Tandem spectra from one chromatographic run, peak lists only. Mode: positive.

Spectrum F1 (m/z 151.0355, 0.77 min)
strong (>30%): 82.0138 86.9922 105.0026 110.0085 128.0189
medium (5-30%): 96.9879 100.0244 123.0132 129.0209 146.0309

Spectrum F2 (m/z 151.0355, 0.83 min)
strong (>30%): 86.9925 105.0027 110.0091 123.0135 128.0188
medium (5-30%): 82.0127 100.0237 106.0054 118.0357 128.9869

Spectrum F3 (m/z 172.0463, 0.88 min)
strong (>30%): 84.9592
medium (5-30%): 86.9913 87.9948 88.9524 100.9888 102.9705 105.0019 113.0071
weak (<5%): 82.0125 142.9861

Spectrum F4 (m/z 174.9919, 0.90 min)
strong (>30%): 84.9589
medium (5-30%): 86.9927 102.9688 105.0023 113.0087 128.0210 131.0199 132.9033 149.0280

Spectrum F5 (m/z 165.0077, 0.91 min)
strong (>30%): 84.9593
medium (5-30%): 102.9694 107.0718

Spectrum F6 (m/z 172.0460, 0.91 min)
strong (>30%): 84.9590
medium (5-30%): 85.0148 86.9916 88.9519 102.9701 105.0015 128.9867 131.0188
weak (<5%): 110.9763 133.9829

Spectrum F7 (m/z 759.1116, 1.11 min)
strong (>30%): 622.0291
medium (5-30%): 121.0644 122.0680 138.0914 623.0327

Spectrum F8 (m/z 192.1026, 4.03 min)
strong (>30%): 134.0608 150.0912 192.1035
medium (5-30%): 107.0727 108.0796 149.0827 151.0953 164.0688 181.0739
weak (<5%): 135.0440

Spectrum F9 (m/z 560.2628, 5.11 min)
strong (>30%): 560.2633
weak (<5%): 252.1382 278.1174 557.2217

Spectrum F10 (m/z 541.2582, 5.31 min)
strong (>30%): 282.1527 298.1846
medium (5-30%): 115.0378 167.0544 194.1912 195.0468 217.0800 283.1559 299.1914 412.2169

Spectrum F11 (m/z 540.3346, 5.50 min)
strong (>30%): 148.1122
medium (5-30%): 126.0228 133.0898 149.1162 379.3034 380.3026 397.3104 504.3151
weak (<5%): 398.3149 538.3334

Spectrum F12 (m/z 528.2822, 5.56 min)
strong (>30%): 422.2051 528.2843
medium (5-30%): 164.9214 240.1010 423.2127 437.2287
weak (<5%): 123.0534 181.0842

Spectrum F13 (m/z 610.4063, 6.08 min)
strong (>30%): 100.1119 184.1341 399.2858 610.4065
medium (5-30%): 101.0595 129.0573 210.1498 246.1701 400.2910 427.2810

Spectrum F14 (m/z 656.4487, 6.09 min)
strong (>30%): 196.1347
medium (5-30%): 197.1349 286.1945 656.4496

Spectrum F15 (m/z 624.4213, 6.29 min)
strong (>30%): 622.0291
medium (5-30%): 196.1343 540.0060
weak (<5%): 477.9914 558.0172 624.4206

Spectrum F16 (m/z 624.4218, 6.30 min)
strong (>30%): 622.0291
medium (5-30%): 196.1340 540.0070 624.4220
weak (<5%): 477.9908

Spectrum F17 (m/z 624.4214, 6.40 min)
strong (>30%): 622.0284
medium (5-30%): 196.1339 540.0063
weak (<5%): 477.9907

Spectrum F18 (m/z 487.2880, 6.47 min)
strong (>30%): 487.2876
medium (5-30%): 486.3802 487.3820

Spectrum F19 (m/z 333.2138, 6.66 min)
strong (>30%): 104.9682 333.2137
medium (5-30%): 102.9522 122.9786
weak (<5%): 91.0551

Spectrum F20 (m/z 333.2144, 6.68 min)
strong (>30%): 104.9672 333.2136
medium (5-30%): 102.9522 122.9782
weak (<5%): 91.0568 100.9358 141.0694 145.1022 153.0169 165.0564

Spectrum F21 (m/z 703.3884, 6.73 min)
strong (>30%): 184.0737 703.3868
medium (5-30%): 541.3364 701.3731
weak (<5%): 226.9554 643.9960

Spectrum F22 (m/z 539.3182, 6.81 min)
strong (>30%): 539.3182
medium (5-30%): 200.9525 287.2351 537.3073
weak (<5%): 119.0841 135.1183 147.1169 184.0747 485.2684

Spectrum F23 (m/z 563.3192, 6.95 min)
strong (>30%): 563.3199
medium (5-30%): 339.2530 445.2657 561.3025
weak (<5%): 561.3738

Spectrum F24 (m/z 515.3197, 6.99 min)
strong (>30%): 515.3205
medium (5-30%): 459.2550 471.2151 513.3080
weak (<5%): 184.0738

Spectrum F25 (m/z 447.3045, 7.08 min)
strong (>30%): 99.0439 235.2177 349.2686
medium (5-30%): 236.2219 301.2293 350.2713 351.2695
weak (<5%): 415.2806 447.3054

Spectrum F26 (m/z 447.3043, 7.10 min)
strong (>30%): 99.0435 235.2185 349.2687
medium (5-30%): 81.0692 236.2212 301.2291 350.2715 351.2694
weak (<5%): 100.0480 261.1964

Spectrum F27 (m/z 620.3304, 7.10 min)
strong (>30%): 540.0060 620.3311
medium (5-30%): 355.1645 393.9730 455.9879 475.9946 477.9897 558.0181
weak (<5%): 331.9564 415.9765

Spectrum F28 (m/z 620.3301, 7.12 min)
strong (>30%): 477.9901 540.0062 620.3299
medium (5-30%): 355.1661 393.9715 413.9784 415.9743 455.9916 475.9957 558.0159

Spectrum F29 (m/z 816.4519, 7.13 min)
strong (>30%): 816.4515
weak (<5%): 184.0730 644.3441 716.4020 717.3998 744.3917 745.3986

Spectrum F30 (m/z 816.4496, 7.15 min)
strong (>30%): 816.4509
medium (5-30%): 184.0748 744.3978
weak (<5%): 185.0784 644.3420 716.4016 745.3910 746.3990 795.5677 813.5714

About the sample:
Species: Kyphosus hawaiiensis
MS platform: maXis
Preparation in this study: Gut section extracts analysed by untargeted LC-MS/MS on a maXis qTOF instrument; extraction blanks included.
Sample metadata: setting: wild-caught; treatment: wild diet; material: stomach
Project: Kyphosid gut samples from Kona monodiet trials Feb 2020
